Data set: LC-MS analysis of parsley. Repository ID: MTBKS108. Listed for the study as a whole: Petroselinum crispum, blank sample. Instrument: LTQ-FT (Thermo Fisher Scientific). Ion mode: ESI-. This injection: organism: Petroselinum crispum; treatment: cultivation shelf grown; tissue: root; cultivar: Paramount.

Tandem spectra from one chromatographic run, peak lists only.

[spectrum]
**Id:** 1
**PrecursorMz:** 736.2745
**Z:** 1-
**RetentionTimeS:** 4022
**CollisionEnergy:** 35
m/z|Height
542.3343|6.1
560.3646|77.1
574.3336|22.0
658.4668|5.5
660.3054|100.0
692.3007|79.9
718.3063|53.5

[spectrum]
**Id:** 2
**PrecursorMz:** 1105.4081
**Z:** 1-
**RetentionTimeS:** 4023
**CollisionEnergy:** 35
m/z|Height
862.4012|10.1
891.4283|10.6
892.4130|16.2
909.3081|59.9
910.3696|100.0
964.3016|9.7
1057.3960|7.7
1058.3888|19.4
1087.3837|8.9
1088.3218|20.1

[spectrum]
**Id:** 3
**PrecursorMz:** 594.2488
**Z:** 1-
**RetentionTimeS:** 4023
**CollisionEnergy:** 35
m/z|Height
179.0400|5.3
209.9613|4.1
254.1655|18.9
272.1235|55.3
289.3219|6.2
321.1887|100.0
465.0862|4.6
518.2745|8.4
576.2347|29.5

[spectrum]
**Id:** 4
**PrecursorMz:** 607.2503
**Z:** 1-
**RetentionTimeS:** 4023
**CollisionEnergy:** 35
m/z|Height
269.1942|17.1
271.1442|6.8
357.2789|10.1
401.3719|100.0
475.4836|10.8
489.2073|17.2
547.3827|17.6
562.1939|13.6
563.0657|12.5
565.2314|12.7

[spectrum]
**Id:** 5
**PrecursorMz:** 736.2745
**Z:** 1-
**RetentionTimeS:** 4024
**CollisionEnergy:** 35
m/z|Height
560.5249|18.1
561.4055|70.5
574.5126|8.4
575.3945|16.0
661.3373|100.0
692.3467|11.5
693.3988|91.5
704.1783|4.6
705.2462|6.3
719.3553|86.2

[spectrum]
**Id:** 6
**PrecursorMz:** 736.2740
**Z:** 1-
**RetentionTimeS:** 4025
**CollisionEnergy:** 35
m/z|Height
542.1993|9.0
560.3483|66.3
574.4153|18.3
660.2473|100.0
692.3792|88.6
718.3496|65.3

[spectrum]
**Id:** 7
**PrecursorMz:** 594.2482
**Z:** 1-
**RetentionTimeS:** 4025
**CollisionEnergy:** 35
m/z|Height
210.0969|6.0
254.2029|11.3
272.1057|57.2
289.2318|4.4
321.1805|100.0
550.4897|6.3
576.1357|17.8

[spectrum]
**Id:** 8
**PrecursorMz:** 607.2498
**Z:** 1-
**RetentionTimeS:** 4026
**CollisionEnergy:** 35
m/z|Height
269.1687|13.8
270.1682|6.6
271.1253|8.2
401.3325|100.0
481.3364|8.1
489.1058|8.3
547.3469|6.2
561.8538|7.0
563.3166|11.0
589.8451|22.6

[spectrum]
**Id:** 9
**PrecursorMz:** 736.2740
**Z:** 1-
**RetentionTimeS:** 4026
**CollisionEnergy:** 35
m/z|Height
543.5241|4.4
560.1562|14.2
561.4275|62.3
575.4490|14.6
661.2218|100.0
692.6555|8.6
693.4409|76.0
705.3463|6.0
719.2159|59.7

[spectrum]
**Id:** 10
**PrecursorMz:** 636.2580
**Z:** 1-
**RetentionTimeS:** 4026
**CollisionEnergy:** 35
m/z|Height
254.1113|20.0
306.1790|44.9
315.2382|87.7
349.0452|12.9
378.2581|15.6
526.6757|13.7
560.2933|99.2
592.2521|30.8
604.2532|100.0
618.1812|65.7

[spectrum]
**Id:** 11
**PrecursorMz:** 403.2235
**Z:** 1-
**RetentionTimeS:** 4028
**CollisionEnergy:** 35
m/z|Height
359.3028|100.0

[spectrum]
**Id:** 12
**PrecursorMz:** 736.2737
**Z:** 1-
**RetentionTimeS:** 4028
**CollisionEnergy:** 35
m/z|Height
560.2580|16.1
561.2750|53.9
575.3976|14.4
661.1893|100.0
661.8556|6.1
693.2519|77.4
719.3397|54.0

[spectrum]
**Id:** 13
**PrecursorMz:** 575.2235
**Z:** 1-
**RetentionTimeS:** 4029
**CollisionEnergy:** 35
m/z|Height
401.1619|100.0
456.6624|4.9
457.3429|53.5
513.1212|9.1
557.1663|9.7

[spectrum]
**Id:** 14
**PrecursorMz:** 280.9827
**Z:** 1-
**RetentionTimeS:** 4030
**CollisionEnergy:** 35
m/z|Height
188.2421|11.6
201.0833|30.1
205.2387|12.1
209.0649|12.9
213.0167|11.3
235.0745|66.0
237.0525|100.0
253.1517|19.3
263.1953|95.9
265.0835|96.3

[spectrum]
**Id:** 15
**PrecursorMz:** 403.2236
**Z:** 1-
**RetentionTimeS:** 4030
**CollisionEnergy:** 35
m/z|Height
359.3261|100.0

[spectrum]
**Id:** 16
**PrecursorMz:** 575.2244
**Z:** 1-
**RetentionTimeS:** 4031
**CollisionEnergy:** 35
m/z|Height
345.0630|4.1
355.1274|4.4
401.1965|100.0
413.2927|6.7
422.0995|4.4
457.1228|53.5
531.1615|10.6
541.2700|5.1
557.1155|17.7

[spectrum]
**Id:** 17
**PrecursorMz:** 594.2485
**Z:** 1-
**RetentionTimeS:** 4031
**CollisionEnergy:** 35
m/z|Height
254.0506|18.1
272.1459|86.5
273.1851|22.9
289.0847|5.3
321.1860|100.0
322.2609|58.5
555.9439|4.4
575.6965|9.4
576.4978|15.0
577.1837|18.3

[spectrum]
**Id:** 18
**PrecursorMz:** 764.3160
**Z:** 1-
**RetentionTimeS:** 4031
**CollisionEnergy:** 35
m/z|Height
470.5043|4.8
474.2549|4.1
488.2118|5.7
504.3145|15.8
522.2160|100.0
720.3627|23.4
746.3115|6.2

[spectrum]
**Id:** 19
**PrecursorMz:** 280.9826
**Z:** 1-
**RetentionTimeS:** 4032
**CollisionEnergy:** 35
m/z|Height
119.0601|18.6
192.8590|13.4
209.1247|19.4
221.1113|17.3
235.0091|100.0
237.0361|79.1
244.9208|23.5
261.3101|12.7
263.0539|86.6
265.2824|87.4

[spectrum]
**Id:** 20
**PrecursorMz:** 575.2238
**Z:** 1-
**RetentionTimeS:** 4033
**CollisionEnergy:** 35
m/z|Height
401.1970|100.0
413.1812|11.9
422.3614|8.2
457.3397|76.3
513.5646|4.2
515.3344|10.7
529.3774|5.8
531.2431|9.1
557.1646|12.4

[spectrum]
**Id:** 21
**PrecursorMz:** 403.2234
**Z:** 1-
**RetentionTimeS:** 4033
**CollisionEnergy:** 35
m/z|Height
359.3164|100.0

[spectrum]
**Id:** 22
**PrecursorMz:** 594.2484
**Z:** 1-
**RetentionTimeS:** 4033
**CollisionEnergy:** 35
m/z|Height
210.1725|6.5
254.1210|14.1
272.0966|63.3
273.0383|23.2
289.0681|5.2
321.1965|100.0
322.2111|80.5
551.1971|5.0
576.3077|24.7
577.2264|13.6

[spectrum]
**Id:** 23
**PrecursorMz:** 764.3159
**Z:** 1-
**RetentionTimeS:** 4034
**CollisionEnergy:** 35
m/z|Height
470.2034|9.1
504.2497|24.1
522.2556|100.0
702.2674|7.6
717.7714|4.7
720.3250|23.5
746.1124|6.7

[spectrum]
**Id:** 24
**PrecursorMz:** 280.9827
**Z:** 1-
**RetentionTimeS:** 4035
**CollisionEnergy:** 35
m/z|Height
193.0748|25.5
200.9129|21.3
205.1265|31.0
219.1535|68.1
223.1027|20.8
234.9133|100.0
237.0943|47.0
261.1405|27.5
262.9802|99.4
265.0676|25.4

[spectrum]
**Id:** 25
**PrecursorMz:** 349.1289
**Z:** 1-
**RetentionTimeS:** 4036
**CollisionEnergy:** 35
m/z|Height
98.8748|70.6
187.0316|24.7
201.2266|21.9
252.8824|36.4
287.2509|23.8
303.0579|56.4
305.3016|50.2
314.0515|34.5
330.3710|100.0
331.3251|91.6

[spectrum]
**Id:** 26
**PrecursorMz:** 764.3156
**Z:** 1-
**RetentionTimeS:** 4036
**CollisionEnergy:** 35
m/z|Height
288.0824|4.9
470.2701|5.7
488.2728|4.3
504.3474|16.1
522.3049|100.0
668.5195|4.8
720.4284|30.4
746.4644|13.1

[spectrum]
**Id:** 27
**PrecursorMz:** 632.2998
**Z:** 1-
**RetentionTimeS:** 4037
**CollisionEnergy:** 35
m/z|Height
210.1778|5.7
254.0820|22.3
272.0979|100.0
359.2474|23.8

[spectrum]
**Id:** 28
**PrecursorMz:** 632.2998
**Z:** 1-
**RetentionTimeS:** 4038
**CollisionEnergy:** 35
m/z|Height
254.0239|18.4
272.0938|100.0
273.1987|8.8
359.2859|21.8

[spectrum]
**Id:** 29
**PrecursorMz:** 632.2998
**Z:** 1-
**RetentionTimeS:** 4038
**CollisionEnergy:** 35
m/z|Height
254.1233|18.5
255.0253|6.2
256.0767|6.2
272.1300|100.0
273.1876|39.4
274.1819|22.2
360.2711|8.3
361.2623|21.1
504.9935|4.7
590.0358|5.0

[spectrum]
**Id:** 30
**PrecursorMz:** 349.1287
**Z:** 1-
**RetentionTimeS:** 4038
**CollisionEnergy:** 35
m/z|Height
98.9556|57.6
104.9522|28.0
187.0504|38.5
200.9086|41.5
214.1275|36.1
303.1133|27.2
305.1470|52.1
313.1492|26.9
330.3004|100.0
331.2359|79.7

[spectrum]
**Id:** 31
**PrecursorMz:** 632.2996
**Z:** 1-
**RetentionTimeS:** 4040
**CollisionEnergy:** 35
m/z|Height
254.1694|20.6
272.1064|100.0
359.2856|24.5

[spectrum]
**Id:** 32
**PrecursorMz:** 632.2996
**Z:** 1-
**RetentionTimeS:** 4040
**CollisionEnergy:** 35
m/z|Height
254.0794|24.0
272.0740|100.0
273.1079|9.0
359.2642|23.7

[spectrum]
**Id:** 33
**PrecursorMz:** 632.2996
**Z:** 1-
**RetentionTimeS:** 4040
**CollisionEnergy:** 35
m/z|Height
210.1527|5.3
254.1577|19.3
255.1673|7.5
272.0816|100.0
273.0669|35.6
274.1196|19.3
360.3575|10.8
361.2825|19.8
616.3731|4.2

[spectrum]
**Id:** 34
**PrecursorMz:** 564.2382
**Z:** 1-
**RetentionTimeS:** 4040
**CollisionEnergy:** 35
m/z|Height
253.8800|18.0
269.0990|89.3
270.1924|100.0
304.2018|9.5
306.2589|52.7
432.2234|27.4
444.1728|8.6
500.2806|9.4
504.5934|8.7
545.8233|10.4

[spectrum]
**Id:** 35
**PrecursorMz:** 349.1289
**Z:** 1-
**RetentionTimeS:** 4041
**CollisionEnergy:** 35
m/z|Height
99.0082|59.3
201.0768|30.6
232.8576|15.9
255.2847|16.3
287.0464|33.3
303.1481|32.6
305.3492|46.7
313.9153|22.1
330.2220|100.0
331.3226|45.7

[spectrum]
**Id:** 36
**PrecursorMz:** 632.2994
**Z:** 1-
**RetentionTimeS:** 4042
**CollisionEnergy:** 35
m/z|Height
210.1460|4.3
254.0552|20.9
255.0775|7.5
272.1417|100.0
273.1365|38.6
274.1840|16.7
359.3279|8.0
360.2647|14.1
361.3694|15.6

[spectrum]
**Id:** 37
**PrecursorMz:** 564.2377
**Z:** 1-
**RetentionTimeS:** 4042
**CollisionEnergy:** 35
m/z|Height
268.9686|100.0
270.0900|76.1
272.1267|16.4
286.0854|8.6
304.2988|8.0
306.0975|87.8
432.0672|48.9
444.2459|14.2
546.9947|19.7
549.5563|9.1

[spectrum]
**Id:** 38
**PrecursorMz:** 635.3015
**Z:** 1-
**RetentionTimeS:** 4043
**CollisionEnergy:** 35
m/z|Height
254.0594|21.5
255.1399|22.9
256.1330|8.6
272.1783|100.0
273.1313|65.6
274.1540|43.6
275.0789|28.4
360.3683|9.8
361.2490|23.7
362.2476|27.2

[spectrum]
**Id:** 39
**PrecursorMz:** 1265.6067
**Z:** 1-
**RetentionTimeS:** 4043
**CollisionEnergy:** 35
m/z|Height
857.4030|100.0
887.4293|23.0
889.3767|45.4
905.1450|21.7
1111.4009|53.4
1141.2467|30.2
1166.8319|36.1
1218.8412|37.5
1229.4257|49.5
1235.8055|43.9

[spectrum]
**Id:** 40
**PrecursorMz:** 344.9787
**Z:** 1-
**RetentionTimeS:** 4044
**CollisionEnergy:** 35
m/z|Height
281.0117|100.0

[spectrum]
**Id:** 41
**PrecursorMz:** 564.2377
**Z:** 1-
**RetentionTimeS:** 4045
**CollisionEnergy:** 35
m/z|Height
269.0653|63.9
270.0417|100.0
304.1649|15.6
306.1721|41.4
312.3090|12.1
432.2379|29.1
444.1391|7.1
520.4764|10.0
546.3923|6.7
547.4488|5.6

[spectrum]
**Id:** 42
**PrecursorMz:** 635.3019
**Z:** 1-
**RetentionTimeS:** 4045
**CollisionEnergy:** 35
m/z|Height
211.1328|5.7
254.0808|23.4
255.1370|14.4
272.1207|100.0
273.1605|68.5
274.1414|34.3
275.1117|10.4
360.3185|6.6
361.2224|20.1
362.4120|12.5

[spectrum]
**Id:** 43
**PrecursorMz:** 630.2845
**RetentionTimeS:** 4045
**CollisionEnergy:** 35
m/z|Height
254.3137|23.3
272.1437|74.3
278.9368|21.8
331.9882|100.0
588.6348|35.4
596.1713|29.3
612.9356|44.9

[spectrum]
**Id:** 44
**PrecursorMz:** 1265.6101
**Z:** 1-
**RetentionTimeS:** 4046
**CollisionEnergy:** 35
m/z|Height
690.9985|65.8
891.5985|56.9
905.0596|14.1
1175.3772|95.0
1203.4105|48.6
1217.3127|66.1
1247.5474|100.0

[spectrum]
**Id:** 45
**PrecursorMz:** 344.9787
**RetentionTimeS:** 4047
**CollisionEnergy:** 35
m/z|Height
281.0678|100.0

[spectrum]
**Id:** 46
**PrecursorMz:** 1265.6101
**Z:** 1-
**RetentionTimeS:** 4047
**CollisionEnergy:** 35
m/z|Height
943.2174|29.9
1005.2921|8.6
1057.5056|12.6
1087.5364|100.0
1102.3899|51.5
1103.8289|36.9
1220.7924|80.1
1221.8290|45.6
1248.9243|13.6

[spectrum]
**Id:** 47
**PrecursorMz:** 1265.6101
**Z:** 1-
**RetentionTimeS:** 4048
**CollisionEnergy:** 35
m/z|Height
442.2900|5.7
685.0577|4.6
1005.9402|15.0
1104.2864|5.3
1106.1772|100.0
1235.4933|6.3

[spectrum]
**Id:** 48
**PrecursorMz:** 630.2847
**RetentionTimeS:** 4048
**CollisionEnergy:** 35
m/z|Height
373.5856|100.0
501.2733|38.8
516.7507|83.4
568.5070|30.5

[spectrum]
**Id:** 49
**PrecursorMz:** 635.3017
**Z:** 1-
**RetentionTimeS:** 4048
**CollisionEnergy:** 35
m/z|Height
254.0841|28.2
255.1041|13.5
256.0899|11.0
272.1114|100.0
273.1051|69.9
274.1907|31.6
275.2167|11.8
360.2417|8.7
361.2747|18.6
362.3715|16.7

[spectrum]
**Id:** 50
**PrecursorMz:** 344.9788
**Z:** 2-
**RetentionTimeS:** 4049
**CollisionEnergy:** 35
m/z|Height
280.9934|100.0
327.3239|5.4

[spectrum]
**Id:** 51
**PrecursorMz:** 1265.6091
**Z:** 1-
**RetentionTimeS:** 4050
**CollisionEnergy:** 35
m/z|Height
666.2273|7.3
906.1506|5.5
1006.1335|25.4
1088.5608|5.4
1106.0208|100.0
1130.3528|4.2
1248.5559|5.7

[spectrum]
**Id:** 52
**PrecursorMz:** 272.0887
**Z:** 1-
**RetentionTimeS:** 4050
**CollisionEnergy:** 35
m/z|Height
127.9809|18.7
142.9508|22.9
179.0153|22.2
210.1217|10.9
254.0812|100.0

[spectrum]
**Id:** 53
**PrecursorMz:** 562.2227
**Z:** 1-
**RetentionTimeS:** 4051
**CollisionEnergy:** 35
m/z|Height
218.0699|18.9
269.2110|100.0
272.2427|26.8
431.2006|92.2
472.3566|21.5
482.3008|24.7
483.4335|19.7
493.5671|28.2
518.3439|60.2
544.2358|84.1

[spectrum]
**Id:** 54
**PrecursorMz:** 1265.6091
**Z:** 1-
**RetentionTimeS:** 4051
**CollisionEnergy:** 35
m/z|Height
558.2617|13.2
657.2404|13.0
923.4441|11.4
1009.2853|17.0
1099.8132|12.8
1106.0396|16.7
1107.1392|100.0
1154.4463|29.3
1232.7148|21.0
1248.3230|22.5

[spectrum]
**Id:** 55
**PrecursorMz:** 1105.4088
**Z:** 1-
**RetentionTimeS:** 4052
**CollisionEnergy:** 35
m/z|Height
713.3656|6.8
725.3640|9.0
861.4956|10.1
891.2584|10.1
909.4325|24.8
963.3158|19.4
1039.3866|9.4
1057.3673|86.7
1069.3696|18.5
1087.3103|100.0

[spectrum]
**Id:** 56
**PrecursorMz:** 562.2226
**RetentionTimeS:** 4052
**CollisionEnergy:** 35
m/z|Height
269.1447|100.0
272.2343|11.3
311.3679|15.0
359.6645|11.5
462.5093|12.2
482.4424|35.7
484.4465|18.5
502.2991|14.6
518.2964|39.4
544.2403|51.7

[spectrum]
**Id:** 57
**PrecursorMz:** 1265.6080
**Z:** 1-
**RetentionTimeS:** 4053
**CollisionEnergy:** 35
m/z|Height
862.4041|6.1
917.2850|5.3
962.4805|4.5
1003.4750|7.1
1006.1453|21.9
1106.0791|100.0
1116.0095|5.0
1168.4589|5.5
1222.4006|5.0
1230.4338|6.6

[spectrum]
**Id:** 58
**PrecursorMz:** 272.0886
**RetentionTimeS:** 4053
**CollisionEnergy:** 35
m/z|Height
128.0547|20.8
142.9516|26.6
179.0574|19.0
210.0130|14.0
228.1774|5.1
254.1053|100.0

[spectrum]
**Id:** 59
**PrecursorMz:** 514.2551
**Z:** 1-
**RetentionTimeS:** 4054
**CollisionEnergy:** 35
m/z|Height
274.1782|7.5
318.2275|14.6
452.3544|10.7
470.4508|55.9
496.2997|100.0

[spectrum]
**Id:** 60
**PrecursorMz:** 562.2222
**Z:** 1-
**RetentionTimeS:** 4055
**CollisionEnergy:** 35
m/z|Height
269.0541|100.0
272.3031|12.9
312.0945|10.4
431.2098|10.0
462.4000|18.5
482.3956|16.1
484.4238|14.2
500.3624|20.5
518.1332|44.3
544.3604|63.5

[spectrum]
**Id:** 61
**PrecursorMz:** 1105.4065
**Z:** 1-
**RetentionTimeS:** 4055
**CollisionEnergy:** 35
m/z|Height
725.3282|9.8
891.3337|5.8
908.6162|4.8
909.3905|21.2
929.3201|6.4
963.3057|21.9
1039.3738|13.2
1057.3186|95.0
1069.4487|15.7
1087.3763|100.0

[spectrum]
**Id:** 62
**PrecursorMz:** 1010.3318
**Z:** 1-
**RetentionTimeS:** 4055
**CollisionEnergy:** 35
m/z|Height
716.3131|6.9
734.3419|9.8
750.2978|16.8
768.2415|100.0
966.3823|18.0
992.4478|5.7

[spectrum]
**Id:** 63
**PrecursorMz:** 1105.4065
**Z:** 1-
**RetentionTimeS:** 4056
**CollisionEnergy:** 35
m/z|Height
909.2690|15.1
910.3324|32.4
963.4707|11.4
964.4646|21.4
1040.4626|17.4
1057.5337|39.9
1058.4150|91.6
1070.3510|20.3
1087.3494|36.6
1088.4529|100.0

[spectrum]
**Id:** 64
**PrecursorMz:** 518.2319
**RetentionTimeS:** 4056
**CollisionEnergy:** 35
m/z|Height
440.3668|9.3
441.3787|6.3
466.3654|7.2
484.3200|100.0
500.3683|5.3

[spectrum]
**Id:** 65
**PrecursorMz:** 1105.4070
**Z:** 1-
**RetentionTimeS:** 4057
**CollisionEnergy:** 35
m/z|Height
713.4261|8.2
725.4074|8.1
861.4418|8.6
891.4623|8.5
909.3165|33.8
963.3800|24.2
1039.4207|17.9
1057.4584|94.5
1069.3973|18.9
1087.3936|100.0

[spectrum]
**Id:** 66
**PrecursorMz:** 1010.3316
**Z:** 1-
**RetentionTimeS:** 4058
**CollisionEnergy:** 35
m/z|Height
639.2519|5.3
716.2002|7.5
734.3890|8.8
750.1936|21.1
768.2336|100.0
966.3376|18.7
992.3193|8.7

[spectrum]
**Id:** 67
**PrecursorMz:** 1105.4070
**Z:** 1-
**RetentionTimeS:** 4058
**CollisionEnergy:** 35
m/z|Height
725.4032|8.3
909.4606|13.3
910.4541|24.3
964.1136|27.8
1040.3691|15.7
1057.6082|22.9
1058.4019|82.9
1070.4640|12.1
1087.3042|18.8
1088.3301|100.0

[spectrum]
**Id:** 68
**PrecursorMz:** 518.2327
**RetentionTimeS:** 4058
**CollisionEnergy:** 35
m/z|Height
466.4239|4.8
484.2955|100.0
500.1837|4.9

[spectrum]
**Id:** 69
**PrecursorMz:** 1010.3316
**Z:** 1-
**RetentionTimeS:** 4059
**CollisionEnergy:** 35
m/z|Height
716.2175|8.0
734.2598|10.6
750.1943|16.4
751.3265|8.5
768.2692|100.0
769.2286|52.5
966.4277|20.8
967.4065|16.1
992.2717|8.4
993.3116|7.3

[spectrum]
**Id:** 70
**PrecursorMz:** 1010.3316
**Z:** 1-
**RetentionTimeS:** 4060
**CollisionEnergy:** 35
m/z|Height
639.3320|6.3
716.2994|7.8
734.2252|9.3
750.3223|20.7
768.3320|100.0
966.3066|20.3
992.3759|7.8

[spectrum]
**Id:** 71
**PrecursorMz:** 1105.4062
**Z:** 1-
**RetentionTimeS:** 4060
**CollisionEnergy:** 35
m/z|Height
714.3948|10.6
909.4135|8.9
910.4594|38.1
964.3485|26.7
1040.4312|13.6
1057.4696|14.6
1058.4169|100.0
1070.3621|20.2
1087.8390|40.5
1088.4534|77.8

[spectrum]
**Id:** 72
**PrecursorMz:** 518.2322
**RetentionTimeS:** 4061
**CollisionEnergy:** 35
m/z|Height
358.2864|5.4
397.3771|6.8
409.3272|4.2
440.3167|7.5
441.3498|5.8
484.3143|100.0
500.2468|4.1

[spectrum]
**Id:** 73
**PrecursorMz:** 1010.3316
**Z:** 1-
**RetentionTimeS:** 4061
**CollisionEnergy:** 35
m/z|Height
639.1685|7.3
716.3170|7.8
734.2872|10.7
750.2353|15.9
751.3366|8.3
768.2479|100.0
769.2541|33.2
966.4215|18.1
967.4634|11.9
992.2938|9.9

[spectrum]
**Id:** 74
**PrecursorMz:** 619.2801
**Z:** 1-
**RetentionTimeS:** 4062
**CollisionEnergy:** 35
m/z|Height
256.0377|12.1
282.9456|14.9
307.2299|11.0
325.2502|52.6
359.2291|100.0
377.2089|99.6
523.1186|19.4
575.4080|36.9
585.2746|23.3
587.7609|12.4

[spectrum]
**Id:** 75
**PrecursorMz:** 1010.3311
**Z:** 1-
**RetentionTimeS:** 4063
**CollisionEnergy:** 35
m/z|Height
716.2571|6.3
734.2617|8.9
750.2401|18.8
751.3748|6.7
768.2361|100.0
769.2697|31.7
966.3923|16.5
967.4940|10.1
992.2878|7.3
993.3198|7.6

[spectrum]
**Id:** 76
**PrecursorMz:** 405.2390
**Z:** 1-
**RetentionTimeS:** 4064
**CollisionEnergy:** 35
m/z|Height
343.4135|37.5
359.2315|100.0
361.3215|4.6
387.2265|5.6

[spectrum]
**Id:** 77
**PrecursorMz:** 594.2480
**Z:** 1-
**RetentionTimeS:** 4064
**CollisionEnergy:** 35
m/z|Height
239.2078|100.0
272.1246|60.8
310.2600|85.9
321.3637|30.0
344.3099|49.9
354.1993|52.7
532.5703|51.7
550.2884|56.0
562.1653|28.7
575.8250|51.5

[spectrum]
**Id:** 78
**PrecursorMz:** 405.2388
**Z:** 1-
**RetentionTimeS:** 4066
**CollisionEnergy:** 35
m/z|Height
341.3036|8.8
343.3754|22.6
359.3060|100.0

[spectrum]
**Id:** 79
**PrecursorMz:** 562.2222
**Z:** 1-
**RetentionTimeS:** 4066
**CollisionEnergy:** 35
m/z|Height
269.1013|100.0
431.2664|21.8
519.2189|4.0
545.3677|8.5

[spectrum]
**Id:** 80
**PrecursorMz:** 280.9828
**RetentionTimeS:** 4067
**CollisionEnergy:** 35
m/z|Height
124.9272|13.8
182.8294|7.0
187.8958|5.7
199.0562|33.8
235.1171|26.4
237.1190|100.0
241.0594|7.9
249.1818|4.3
263.1469|71.7
264.8360|77.3

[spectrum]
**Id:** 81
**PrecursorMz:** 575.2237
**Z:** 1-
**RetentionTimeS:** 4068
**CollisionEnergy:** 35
m/z|Height
401.2896|17.2
413.3488|11.1
439.3743|7.0
453.3232|7.0
457.2840|100.0
513.2927|8.3
531.3416|18.7
557.1613|22.4

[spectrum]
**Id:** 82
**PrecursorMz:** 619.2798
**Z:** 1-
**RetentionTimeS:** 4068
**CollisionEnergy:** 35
m/z|Height
283.0210|8.4
307.1031|9.1
325.2954|65.8
343.2709|12.6
359.2200|100.0
377.2305|88.6
523.3566|7.2
575.4293|51.9
585.3979|15.1
601.2510|20.1

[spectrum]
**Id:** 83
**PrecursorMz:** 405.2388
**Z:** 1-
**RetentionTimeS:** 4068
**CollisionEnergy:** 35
m/z|Height
341.3802|4.8
343.3948|13.8
359.3168|100.0

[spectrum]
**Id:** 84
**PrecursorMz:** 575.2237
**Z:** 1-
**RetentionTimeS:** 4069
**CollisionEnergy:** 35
m/z|Height
401.2792|11.2
402.3193|21.2
414.2487|12.9
438.9312|6.1
440.1512|6.9
457.3000|36.8
458.3364|100.0
514.1722|15.1
532.3741|27.9
558.0613|32.8

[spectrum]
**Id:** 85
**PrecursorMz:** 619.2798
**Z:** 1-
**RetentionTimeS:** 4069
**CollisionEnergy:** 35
m/z|Height
325.1802|42.9
326.3086|18.7
359.2397|100.0
360.2291|40.7
377.2084|72.7
378.2235|66.8
574.2113|15.3
576.3317|48.0
601.4700|23.0
602.2401|16.8

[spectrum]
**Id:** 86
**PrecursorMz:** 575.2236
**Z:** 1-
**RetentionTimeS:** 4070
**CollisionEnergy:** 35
m/z|Height
395.2242|4.8
401.2683|24.2
413.2620|11.9
439.2678|6.6
453.3788|5.7
457.2155|100.0
503.2858|4.4
513.3745|6.0
531.4539|9.0
557.1220|16.8

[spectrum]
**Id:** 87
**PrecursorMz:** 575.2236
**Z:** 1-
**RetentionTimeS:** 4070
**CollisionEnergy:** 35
m/z|Height
402.3016|23.8
414.3787|5.7
440.1870|12.1
454.3140|6.6
457.2379|36.5
458.2421|100.0
514.2715|11.8
531.5862|5.1
532.3727|16.1
558.1970|29.9

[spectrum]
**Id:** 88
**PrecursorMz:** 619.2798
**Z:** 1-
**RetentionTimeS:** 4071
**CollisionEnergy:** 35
m/z|Height
325.1278|97.4
326.1354|21.7
343.2414|19.3
359.2184|71.0
360.2250|35.4
377.2116|86.1
378.1498|100.0
575.3675|21.8
576.4058|58.4
602.1766|29.4

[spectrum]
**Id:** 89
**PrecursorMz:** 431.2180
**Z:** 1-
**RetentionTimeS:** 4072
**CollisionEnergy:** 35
m/z|Height
188.0219|16.9
257.1261|56.9
259.2043|66.6
286.2281|100.0
304.3389|6.2
312.3039|7.0
355.2449|33.0
369.2972|32.2
372.3325|17.2
387.3203|44.8

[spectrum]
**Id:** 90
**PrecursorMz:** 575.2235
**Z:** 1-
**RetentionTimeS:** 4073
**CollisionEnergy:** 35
m/z|Height
402.3723|9.8
413.3958|10.7
414.4246|11.2
440.2662|7.8
457.2303|90.4
458.2932|100.0
531.4066|9.4
532.3880|20.3
557.4754|9.0
558.3162|23.1

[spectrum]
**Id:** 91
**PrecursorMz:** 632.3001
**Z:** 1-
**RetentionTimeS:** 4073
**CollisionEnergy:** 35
m/z|Height
254.1702|30.1
272.1037|100.0
306.0323|5.6
359.3599|16.9

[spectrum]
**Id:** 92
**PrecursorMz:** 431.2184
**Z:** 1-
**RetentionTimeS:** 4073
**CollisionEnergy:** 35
m/z|Height
188.1233|13.4
257.1352|67.3
259.1454|63.5
261.2133|9.3
286.2356|100.0
304.2781|8.5
355.2420|40.9
369.2991|37.8
372.2318|20.3
387.2197|41.2

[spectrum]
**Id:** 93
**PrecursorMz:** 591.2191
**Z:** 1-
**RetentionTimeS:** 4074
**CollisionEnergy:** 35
m/z|Height
351.2168|20.2
397.4266|25.1
411.2459|28.9
417.2376|35.0
429.3108|31.7
441.3237|100.0
455.3403|25.8
473.2242|41.6
529.2614|49.6
547.3416|34.1

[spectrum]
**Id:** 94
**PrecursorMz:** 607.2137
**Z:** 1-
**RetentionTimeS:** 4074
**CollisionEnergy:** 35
m/z|Height
269.2168|32.5
427.1188|22.9
433.1731|53.8
445.3727|100.0
545.3130|40.6
547.3854|40.9
561.2778|21.4
563.2500|69.5
579.3270|23.1
589.2875|36.2

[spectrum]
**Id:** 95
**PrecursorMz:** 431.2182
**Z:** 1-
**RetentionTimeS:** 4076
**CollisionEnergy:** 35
m/z|Height
188.0630|18.3
257.2693|73.6
259.2418|86.0
261.1436|9.2
286.3264|100.0
304.1299|14.7
355.2515|54.0
369.2320|34.2
372.2732|23.6
387.2304|46.9

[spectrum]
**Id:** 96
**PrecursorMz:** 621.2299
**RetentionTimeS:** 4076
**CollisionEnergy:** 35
m/z|Height
377.0895|17.7
378.1324|100.0
379.2516|20.9
524.0571|14.6
569.6516|20.3
575.5298|59.7
576.3924|31.5
577.2267|25.9
586.6889|14.1
602.7871|29.4

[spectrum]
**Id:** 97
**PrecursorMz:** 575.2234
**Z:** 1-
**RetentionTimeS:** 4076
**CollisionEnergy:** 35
m/z|Height
402.2595|14.1
403.2908|14.1
415.3557|20.5
457.2350|21.2
458.3260|100.0
459.2615|76.6
515.3855|16.1
532.5077|10.5
533.3608|19.7
559.2586|26.9

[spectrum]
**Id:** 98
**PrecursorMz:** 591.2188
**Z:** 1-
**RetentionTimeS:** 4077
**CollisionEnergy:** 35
m/z|Height
351.2552|16.9
385.2440|15.5
397.3772|33.9
411.3555|22.2
417.2888|42.1
429.3752|15.2
441.2866|100.0
473.1393|21.1
529.3000|22.8
547.2567|31.8

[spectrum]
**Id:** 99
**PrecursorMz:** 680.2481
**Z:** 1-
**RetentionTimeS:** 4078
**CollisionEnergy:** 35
m/z|Height
306.1502|9.6
334.2236|9.1
352.1890|7.4
386.1633|72.6
404.1829|88.9
422.2466|100.0
644.2017|11.3
662.2983|25.3

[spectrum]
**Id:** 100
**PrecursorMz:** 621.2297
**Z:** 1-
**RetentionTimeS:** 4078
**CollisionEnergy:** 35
m/z|Height
326.1622|5.4
359.3476|11.3
360.1851|11.5
378.1063|100.0
379.2862|8.2
492.2541|8.1
575.3624|11.7
577.3712|14.6
589.5436|5.6
603.4423|10.0

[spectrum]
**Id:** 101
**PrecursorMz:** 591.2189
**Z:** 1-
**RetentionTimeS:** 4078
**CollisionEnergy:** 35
m/z|Height
397.2006|46.4
411.3369|38.5
417.3420|35.1
429.3169|30.2
441.2470|100.0
473.3524|34.4
529.1942|21.2
545.3557|15.1
547.3540|29.5
573.5661|18.2

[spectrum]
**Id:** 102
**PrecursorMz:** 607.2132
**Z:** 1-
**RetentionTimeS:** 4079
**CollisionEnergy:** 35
m/z|Height
401.3184|9.8
427.3262|11.0
433.2719|20.6
443.1407|10.7
445.2686|100.0
455.0693|11.1
474.4919|8.4
563.3061|51.1
564.8976|9.6
589.3428|36.1

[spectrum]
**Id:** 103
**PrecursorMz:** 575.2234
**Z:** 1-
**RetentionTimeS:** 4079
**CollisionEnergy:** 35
m/z|Height
402.1720|14.6
403.3895|44.2
414.2599|15.6
457.2817|24.1
458.2642|62.6
459.2629|100.0
473.4201|9.3
515.1581|10.2
533.4293|15.1
559.2001|45.7

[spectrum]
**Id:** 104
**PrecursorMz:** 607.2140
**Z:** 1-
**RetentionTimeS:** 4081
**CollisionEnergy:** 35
m/z|Height
270.1730|9.0
427.3623|10.0
433.2416|25.8
445.3175|100.0
485.3813|14.2
501.0450|10.8
545.3312|30.2
546.3820|11.2
547.3753|9.9
563.3576|32.5

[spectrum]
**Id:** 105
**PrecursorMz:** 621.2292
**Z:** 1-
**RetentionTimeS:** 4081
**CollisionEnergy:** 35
m/z|Height
249.2181|9.4
344.3040|8.3
367.1734|6.8
378.2432|100.0
379.2117|16.4
465.1386|8.8
543.6757|6.2
574.5253|7.7
576.6550|18.8
577.4014|8.0

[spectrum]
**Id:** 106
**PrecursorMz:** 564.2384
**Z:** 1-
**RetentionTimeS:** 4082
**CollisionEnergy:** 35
m/z|Height
269.1558|100.0
270.0696|98.5
271.0474|10.0
306.2672|50.4
409.4633|9.1
432.3605|18.0
468.2646|13.0
520.2587|22.0
541.8738|30.8
546.3585|12.5

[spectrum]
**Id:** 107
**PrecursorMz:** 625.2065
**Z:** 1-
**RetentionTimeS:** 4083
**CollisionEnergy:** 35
m/z|Height
341.1659|100.0
353.1744|5.4
367.1567|95.6
446.3962|4.4
461.2590|77.1
505.2947|57.0

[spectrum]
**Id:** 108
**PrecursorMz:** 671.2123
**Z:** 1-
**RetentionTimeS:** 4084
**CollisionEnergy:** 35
m/z|Height
481.2526|54.2
533.4578|58.9
575.6804|50.6
622.8272|72.9
635.2349|52.3
637.2514|100.0
639.5698|53.4
653.2665|69.5
657.7840|66.5
671.2034|67.9

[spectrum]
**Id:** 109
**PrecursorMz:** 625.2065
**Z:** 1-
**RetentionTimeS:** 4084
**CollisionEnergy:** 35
m/z|Height
341.1967|100.0
342.1915|20.1
353.2786|7.2
367.1605|98.3
368.1582|24.1
385.0909|5.0
461.2509|89.2
462.2742|24.5
505.1695|60.0
506.1480|16.6

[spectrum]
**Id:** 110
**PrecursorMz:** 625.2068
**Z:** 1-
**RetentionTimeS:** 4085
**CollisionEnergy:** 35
m/z|Height
326.2390|4.2
341.1741|100.0
353.2111|4.8
367.1471|99.8
461.2429|84.4
505.2506|51.4

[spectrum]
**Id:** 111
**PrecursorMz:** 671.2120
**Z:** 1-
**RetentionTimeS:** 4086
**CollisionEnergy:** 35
m/z|Height
296.2202|39.8
341.2796|37.3
431.2186|42.5
532.9517|96.6
624.5250|44.2
627.1906|74.1
643.7372|56.6
647.4651|100.0
653.3370|56.5
663.9023|71.0

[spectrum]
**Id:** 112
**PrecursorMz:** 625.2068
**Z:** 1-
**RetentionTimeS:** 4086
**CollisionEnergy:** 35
m/z|Height
341.1956|91.0
342.3048|19.6
353.2520|6.7
367.1772|100.0
368.2145|20.3
461.2093|91.3
462.2299|23.5
505.1894|63.4
506.3004|16.0

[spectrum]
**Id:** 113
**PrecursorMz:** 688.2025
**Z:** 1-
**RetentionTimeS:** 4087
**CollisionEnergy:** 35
m/z|Height
625.2554|100.0

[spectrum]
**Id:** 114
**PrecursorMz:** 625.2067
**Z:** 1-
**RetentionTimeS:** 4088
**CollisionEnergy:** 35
m/z|Height
341.1639|95.2
353.2603|6.5
367.1389|100.0
461.3054|73.2
505.2278|56.4

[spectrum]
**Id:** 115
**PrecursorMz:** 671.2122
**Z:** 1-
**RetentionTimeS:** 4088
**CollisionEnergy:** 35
m/z|Height
307.1670|34.7
533.4037|44.8
542.5938|42.8
575.6348|70.1
580.9984|53.1
609.3354|33.5
624.7214|35.3
639.2394|39.5
652.6272|39.3
653.3467|100.0

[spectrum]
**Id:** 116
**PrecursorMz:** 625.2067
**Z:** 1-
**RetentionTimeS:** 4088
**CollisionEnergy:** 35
m/z|Height
341.1674|100.0
342.2795|20.7
353.1588|6.3
367.1873|93.8
368.1942|16.4
446.3058|4.7
461.1981|90.1
462.2740|25.5
505.1519|57.8
506.1992|12.6

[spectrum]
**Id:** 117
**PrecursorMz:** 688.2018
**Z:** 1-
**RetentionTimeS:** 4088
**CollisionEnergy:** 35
m/z|Height
625.2517|100.0

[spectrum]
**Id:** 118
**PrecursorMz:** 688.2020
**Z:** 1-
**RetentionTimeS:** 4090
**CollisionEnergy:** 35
m/z|Height
625.2451|100.0
